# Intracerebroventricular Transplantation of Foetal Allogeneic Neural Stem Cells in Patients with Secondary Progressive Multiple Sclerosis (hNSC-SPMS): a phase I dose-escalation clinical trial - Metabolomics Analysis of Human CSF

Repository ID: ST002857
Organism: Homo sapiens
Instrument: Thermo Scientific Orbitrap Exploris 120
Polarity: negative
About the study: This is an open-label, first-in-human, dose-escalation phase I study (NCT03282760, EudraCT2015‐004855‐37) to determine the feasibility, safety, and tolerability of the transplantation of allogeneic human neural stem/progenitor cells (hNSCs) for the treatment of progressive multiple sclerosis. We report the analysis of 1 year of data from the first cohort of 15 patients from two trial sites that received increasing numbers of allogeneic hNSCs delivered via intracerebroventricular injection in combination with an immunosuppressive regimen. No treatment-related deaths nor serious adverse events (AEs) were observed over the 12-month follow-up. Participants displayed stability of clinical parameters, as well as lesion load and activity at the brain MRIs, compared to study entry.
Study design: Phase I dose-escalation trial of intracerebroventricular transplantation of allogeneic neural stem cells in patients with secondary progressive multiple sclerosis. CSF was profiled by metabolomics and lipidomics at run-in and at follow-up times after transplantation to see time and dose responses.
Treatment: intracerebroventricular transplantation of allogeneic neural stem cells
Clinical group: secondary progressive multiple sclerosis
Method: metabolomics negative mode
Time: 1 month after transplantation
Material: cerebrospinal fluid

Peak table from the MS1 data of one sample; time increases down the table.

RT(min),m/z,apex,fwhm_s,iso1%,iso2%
3.76,516.391,1.3e5,4,-,-
3.76,231.087,1.0e5,2,-,-
3.76,72.993,1.0e5,2,-,-
3.76,547.422,9.9e4,2,-,-
3.76,179.056,9.7e4,2,-,-
3.76,403.289,8.8e4,4,-,-
3.76,187.061,8.6e4,4,-,-
3.76,156.001,8.6e4,2,-,-
3.76,185.082,8.5e4,2,-,-
3.76,245.103,8.2e4,3,-,-
3.76,300.098,7.6e4,2,-,-
3.76,403.270,6.9e4,8,-,-
3.76,112.015,6.0e4,3,-,-
3.76,359.066,5.8e4,2,-,-
3.76,645.130,6.2e5,3,58,62
3.76,129.056,3.5e5,5,-,-
3.76,94.981,2.6e5,2,-,-
3.76,112.988,2.6e5,3,-,-
3.76,185.043,2.1e5,1,-,-
3.76,94.925,2.0e5,3,-,-
3.76,170.007,1.9e5,2,-,-
3.76,216.063,1.9e5,1,-,-
3.76,140.986,1.6e5,2,-,-
3.76,721.093,1.5e5,2,-,-
3.76,161.100,1.4e5,2,-,-
3.76,93.021,1.4e5,32,-,-
3.76,131.035,1.2e5,5,-,-
3.76,198.932,1.0e5,2,-,-
3.76,300.103,8.8e4,3,-,-
3.76,163.061,8.5e4,4,-,-
3.76,805.159,8.1e4,2,-,-
3.76,535.135,7.2e4,5,-,-
3.77,445.085,5.7e5,8,32,-
3.77,669.175,5.6e5,2,51,31
3.77,522.137,5.4e5,16,-,-
3.77,103.004,4.4e5,2,-,-
3.77,172.958,3.6e5,1,-,-
3.77,846.623,3.5e5,2,49,-
3.77,232.925,3.2e5,2,-,-
3.77,179.035,3.1e5,2,-,-
3.77,174.887,2.3e5,4,-,-
3.77,595.120,2.0e5,4,32,-
3.77,371.066,1.9e5,8,-,-
3.77,377.290,1.8e5,4,-,-
3.77,167.836,1.5e5,3,-,-
3.77,536.381,1.5e5,3,-,-
3.77,149.945,1.3e5,4,-,-
3.77,116.035,1.3e5,3,-,-
3.77,820.607,1.3e5,2,-,-
3.77,519.104,1.3e5,4,-,-
3.77,201.957,1.1e5,4,-,-
3.77,215.092,1.1e5,2,-,-
3.77,832.608,1.0e5,1,-,-
3.77,509.118,1.0e5,8,-,-
3.77,347.135,7.5e4,1,-,-
3.77,130.957,7.5e4,2,-,-
3.77,465.110,6.4e4,3,-,-
3.77,156.912,6.1e4,2,-,-
3.77,65.015,7.2e5,3,-,-
3.77,593.122,5.8e5,11,-,-
3.77,160.936,3.8e5,2,-,-
3.77,655.159,3.7e5,3,50,27
3.77,116.972,3.3e5,7,-,-
3.77,92.928,2.6e5,3,-,-
3.77,523.133,2.5e5,17,35,-
3.77,818.592,2.2e5,2,36,-
3.77,871.691,1.5e5,3,-,-
3.77,75.009,1.2e5,4,-,-
3.77,132.900,1.2e5,2,-,-
3.77,161.914,1.2e5,2,-,-
3.77,201.906,1.2e5,3,-,-
3.77,869.676,1.1e5,2,-,-
3.77,118.970,1.0e5,2,-,-
3.77,103.957,1.0e5,7,-,-
3.77,707.094,7.6e4,2,-,-
3.77,411.170,7.5e4,3,-,-
3.77,176.884,7.5e4,1,-,-
3.77,371.120,6.6e4,2,-,-
3.77,843.660,6.1e4,2,-,-
3.77,223.798,2.7e5,2,24,71
3.77,221.801,2.7e5,2,-,-
3.77,212.835,2.4e5,4,-,-
3.77,147.947,2.3e5,9,-,-
3.77,169.834,2.2e5,1,-,-
3.77,173.082,2.1e5,3,-,-
3.77,653.143,8.3e4,5,-,-
3.78,521.137,1.2e6,24,-,-
3.78,214.833,1.7e5,5,-,-
3.78,100.934,1.2e5,5,-,-
3.78,245.845,1.1e5,2,-,-
3.78,247.843,8.5e4,2,-,-
3.78,132.868,6.2e5,1,-,-
3.78,187.098,2.4e5,3,-,-
3.78,208.935,1.9e5,2,-,-
3.78,272.883,1.7e5,1,-,-
3.78,145.051,1.6e5,4,-,-
3.78,170.833,1.6e5,2,-,-
3.78,168.836,1.1e5,2,-,-
3.78,210.931,1.0e5,2,-,-
3.78,172.830,8.4e4,2,-,-
3.78,286.912,6.0e4,1,-,-
3.79,136.863,1.9e5,1,-,-
3.79,201.026,8.9e5,2,7,17
3.79,217.003,8.6e5,1,5,-
3.79,234.976,6.3e5,2,6,43
3.79,235.974,3.6e5,2,-,-
3.79,146.966,3.3e5,2,-,-
3.79,223.021,2.0e5,2,-,-
3.79,187.010,1.6e5,2,-,-
3.79,305.023,1.5e5,1,-,-
3.79,174.002,1.5e5,1,-,-
3.79,202.987,1.3e5,1,-,-
3.79,297.244,1.1e5,7,-,-
3.79,291.008,9.6e4,1,-,-
3.79,124.002,9.6e4,2,-,-
3.79,171.028,9.3e4,1,-,-
3.79,202.026,9.2e4,1,-,-
3.79,209.004,8.7e4,1,-,-
3.79,121.944,7.4e4,2,-,-
3.79,146.983,7.3e4,1,-,-
3.80,156.991,3.6e5,2,-,-
3.80,157.087,2.2e5,6,-,-
3.80,119.947,1.9e5,3,-,-
3.80,143.071,1.4e5,8,-,-
3.80,315.181,7.7e4,1,-,-
3.80,183.103,6.4e4,3,-,-
3.80,196.901,6.3e5,2,-,-
3.80,171.103,3.8e5,2,-,-
3.80,269.212,2.0e5,6,25,-
3.81,200.893,1.3e6,1,-,-
3.81,277.874,5.7e5,1,-,-
3.81,118.924,4.8e5,1,-,-
3.81,201.893,1.7e5,1,-,-
3.81,185.118,1.5e5,3,-,-
3.81,242.176,1.2e5,1,-,-
3.81,199.134,9.9e4,2,-,-
3.81,100.968,9.6e4,1,-,-
3.81,174.954,7.7e4,2,-,-
3.81,391.297,7.4e4,8,-,-
3.81,187.134,6.2e4,1,-,-
3.81,98.972,1.1e6,2,-,-
3.81,278.871,3.5e5,1,-,-
3.81,180.941,3.0e5,1,-,-
3.81,176.949,2.7e5,2,-,-
3.81,96.976,2.1e5,2,-,-
3.81,122.970,2.0e5,1,-,-
3.81,156.997,1.6e5,2,-,-
3.81,311.169,1.5e5,2,-,-
3.81,213.150,1.4e5,1,-,-
3.81,158.993,1.3e5,2,-,-
3.81,122.072,1.3e5,2,-,-
3.81,202.929,1.2e5,2,-,-
3.81,416.814,8.6e4,1,-,-
3.81,161.914,8.5e4,2,-,-
3.81,279.870,6.9e4,1,-,-
3.81,429.213,6.0e4,2,-,-
3.82,96.960,1.3e6,2,-,-
3.82,136.892,1.1e6,4,-,-
3.82,178.945,5.2e5,2,-,-
3.82,135.895,3.8e5,3,10,35
3.82,354.852,2.8e5,1,27,58
3.82,132.900,1.5e5,4,-,-
3.82,316.890,1.1e5,3,-,-
3.82,436.821,9.6e4,1,-,-
3.82,196.885,9.3e4,1,-,-
3.82,240.908,9.2e4,2,-,-
3.82,372.862,9.2e4,1,-,-
3.82,244.939,9.0e4,2,-,-
3.82,238.892,8.7e4,2,-,-
3.82,258.918,8.5e4,1,-,-
3.82,260.873,7.7e4,1,-,-
3.82,318.885,6.5e4,1,-,-
3.82,236.916,2.8e5,2,-,-
3.82,238.912,2.1e5,2,-,-
3.82,290.903,1.7e5,2,-,-
3.82,340.796,1.2e5,4,-,-
3.82,143.108,9.7e4,6,-,-
3.82,292.900,9.2e4,2,-,-
3.82,337.797,8.8e4,3,-,-
3.82,325.184,8.2e4,2,-,-
3.82,236.879,7.3e4,4,-,-
3.82,317.922,6.8e4,2,-,-
3.82,334.797,6.7e4,3,-,-
3.82,173.009,6.7e4,5,-,-
3.82,256.922,6.4e4,2,-,-
3.82,257.176,6.0e5,1,-,-
3.82,157.123,3.9e5,4,12,-
3.82,352.856,2.5e5,2,20,-
3.82,338.795,9.3e4,2,-,-
3.82,133.014,6.9e4,18,-,-
3.83,88.988,3.7e5,6,-,-
3.83,240.871,2.4e5,7,-,-
3.83,162.893,1.6e5,6,-,-
3.83,234.872,1.5e5,5,-,-
3.83,237.871,1.5e5,8,28,64
3.83,203.869,8.8e4,5,-,-
3.83,155.002,6.2e5,18,-,-
3.83,171.139,4.4e5,2,9,-
3.83,242.873,8.6e4,8,-,-
3.83,154.947,8.4e4,10,-,-
3.84,114.936,5.7e5,3,-,-
3.84,94.981,3.0e5,2,-,-
3.84,172.958,2.8e5,12,-,-
3.84,238.870,1.6e5,8,-,-
3.84,271.228,1.0e5,3,-,-
3.84,236.871,9.9e4,5,-,-
3.84,205.867,8.0e4,4,-,-
3.84,185.155,1.1e5,5,-,-
3.86,176.895,8.0e4,11,-,-
3.86,116.934,2.5e5,9,-,-
3.86,339.003,8.9e4,12,-,-
3.86,199.170,2.0e5,2,11,-
3.86,132.929,2.0e5,6,-,-
3.86,328.984,6.1e4,6,-,-
3.87,130.931,4.4e5,6,-,-
3.87,118.927,1.9e5,9,-,-
3.88,379.252,7.5e4,3,-,-
3.88,192.911,2.4e5,5,-,-
3.89,383.190,3.0e5,2,18,-
3.89,225.186,1.2e5,2,-,-
3.89,329.270,8.1e4,3,28,-
3.89,195.906,6.8e5,16,11,-
3.89,350.860,7.3e4,9,-,-
3.90,272.883,5.7e5,11,-,-
3.90,273.883,1.2e5,11,17,-
3.90,213.186,1.2e5,4,-,-
3.90,389.077,8.5e4,31,-,-
3.90,222.937,6.2e4,48,-,-
3.91,286.974,7.2e4,11,-,-
3.91,227.202,2.5e5,17,-,-
3.92,314.082,1.3e5,11,-,-
3.95,191.020,2.3e5,9,-,-
3.96,118.927,1.7e5,3,-,-
3.97,78.959,9.4e4,19,-,-
3.98,161.100,1.3e5,15,-,-
3.99,96.970,3.5e5,19,-,-
4.00,196.905,7.9e4,1,-,-
4.01,294.831,1.4e5,9,-,-
4.01,196.895,7.2e4,10,-,-
4.02,256.846,1.7e5,15,-,-
4.03,216.854,3.8e5,12,-,-
4.03,191.020,3.1e5,11,-,-
4.03,149.010,2.0e5,22,-,-
4.03,217.854,8.5e4,11,-,-
4.07,96.960,3.0e5,4,-,-
4.17,116.972,2.2e5,31,-,-
4.17,368.977,6.6e4,7,-,-
4.17,228.932,5.8e4,11,-,-
4.17,204.971,2.5e5,13,-,-
4.17,246.981,2.3e5,15,-,-
4.17,181.009,2.2e5,9,-,-
4.17,286.974,1.5e5,11,-,-
4.17,352.945,1.2e5,6,-,-
4.17,182.989,7.8e4,6,-,-
4.18,142.020,1.6e5,6,-,-
4.18,310.935,9.0e4,9,-,-
4.18,162.960,8.5e4,8,-,-
4.18,328.984,7.5e4,8,-,-
4.18,270.942,1.2e5,9,-,-
4.18,176.984,8.6e4,15,-,-
4.18,392.938,7.1e4,6,-,-
4.18,91.030,6.1e4,24,-,-
4.18,376.907,6.0e4,5,-,-
4.18,223.021,6.0e4,5,-,-
4.18,106.041,1.4e5,14,-,-
4.18,100.986,1.2e5,12,-,-
4.19,156.991,1.1e5,9,-,-
4.21,314.082,7.8e4,3,-,-
4.23,93.021,1.1e5,2,-,-
4.23,389.309,1.1e5,4,-,-
4.25,96.970,1.8e5,5,-,-
4.28,157.123,1.2e5,8,-,-
4.31,109.041,9.9e4,16,-,-
4.36,98.025,1.4e5,22,-,-
4.36,314.082,6.6e4,9,-,-
4.36,96.970,1.9e5,5,-,-
4.37,93.021,1.3e5,2,-,-
4.40,167.038,8.8e4,5,-,-
4.43,96.970,1.8e5,29,-,-
4.43,109.041,1.0e5,21,-,-
4.45,389.309,9.1e4,7,-,-
4.49,167.038,1.1e5,16,-,-
4.50,149.010,1.1e5,3,-,-
4.51,93.021,1.3e5,4,-,-
4.51,389.309,8.2e4,2,-,-
4.54,114.934,1.6e5,1,-,-
4.54,97.041,9.0e4,33,-,-
4.57,93.021,1.3e5,2,-,-
4.58,98.025,1.8e5,12,-,-
4.59,114.934,1.6e5,8,-,-
4.60,93.021,1.3e5,2,-,-
4.60,389.309,7.4e4,4,-,-
4.61,98.025,1.7e5,2,-,-
4.69,114.934,1.4e5,5,-,-
4.75,389.309,6.8e4,7,-,-
4.75,162.893,1.2e5,4,-,-
4.75,167.038,7.2e4,2,-,-
4.79,93.021,1.2e5,5,-,-
4.80,114.934,1.5e5,4,-,-
4.80,93.021,1.2e5,1,-,-
4.87,114.934,1.4e5,1,-,-
4.87,93.021,1.3e5,4,-,-
4.87,115.051,1.1e5,45,-,-
4.92,115.076,8.5e4,48,-,-
4.92,93.021,1.2e5,2,-,-
4.93,389.309,6.1e4,2,-,-
4.98,93.021,1.3e5,4,-,-
